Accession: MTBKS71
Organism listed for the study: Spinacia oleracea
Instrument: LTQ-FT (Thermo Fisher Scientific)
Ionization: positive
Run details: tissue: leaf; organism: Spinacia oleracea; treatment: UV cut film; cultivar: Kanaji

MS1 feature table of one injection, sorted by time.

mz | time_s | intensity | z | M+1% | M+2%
368.561 | 2218 | 1.4e4 | - | - | -
497.311 | 2218 | 1.3e4 | - | - | -
1335.738 | 2218 | 1.3e4 | - | - | -
677.397 | 2218 | 1.2e4 | - | - | -
696.350 | 2218 | 1.2e4 | - | - | -
347.200 | 2218 | 1.1e4 | - | - | -
515.311 | 2218 | 1.0e4 | - | - | -
1499.752 | 2218 | 6.6e3 | - | - | -
308.001 | 2220 | 1.5e4 | - | - | -
614.269 | 2220 | 1.4e4 | - | - | -
552.846 | 2220 | 1.3e4 | - | - | -
766.070 | 2220 | 1.1e4 | 3 | 153 | -
460.708 | 2220 | 8.3e3 | - | - | -
378.030 | 2220 | 7.5e3 | - | - | -
541.615 | 2220 | 7.0e3 | - | - | -
309.998 | 2222 | 1.3e4 | - | - | -
963.045 | 2222 | 1.2e4 | 2 | 70 | -
921.362 | 2227 | 8.9e3 | - | - | -
1241.538 | 2227 | 8.0e3 | - | - | -
394.866 | 2231 | 8.9e3 | - | - | -
840.404 | 2233 | 1.7e4 | 1 | 53 | -
394.861 | 2233 | 9.7e3 | - | - | -
921.327 | 2233 | 7.0e3 | - | - | -
438.262 | 2237 | 7.2e3 | - | - | -
308.001 | 2239 | 1.2e4 | - | - | -
541.282 | 2240 | 1.8e4 | - | - | -
309.998 | 2240 | 1.3e4 | 1 | 19 | 42
962.563 | 2242 | 1.2e4 | - | - | -
552.813 | 2242 | 1.1e4 | - | - | -
325.238 | 2242 | 9.3e3 | - | - | -
1095.568 | 2242 | 9.3e3 | 1 | 71 | -
1054.061 | 2242 | 7.5e3 | - | - | -
552.831 | 2244 | 1.3e4 | - | - | -
1053.561 | 2244 | 1.2e4 | - | - | -
394.881 | 2244 | 9.6e3 | - | - | -
425.256 | 2244 | 8.4e3 | - | - | -
502.575 | 2244 | 8.1e3 | - | - | -
691.006 | 2246 | 1.4e4 | - | - | -
394.869 | 2246 | 9.1e3 | - | - | -
425.244 | 2246 | 8.7e3 | - | - | -
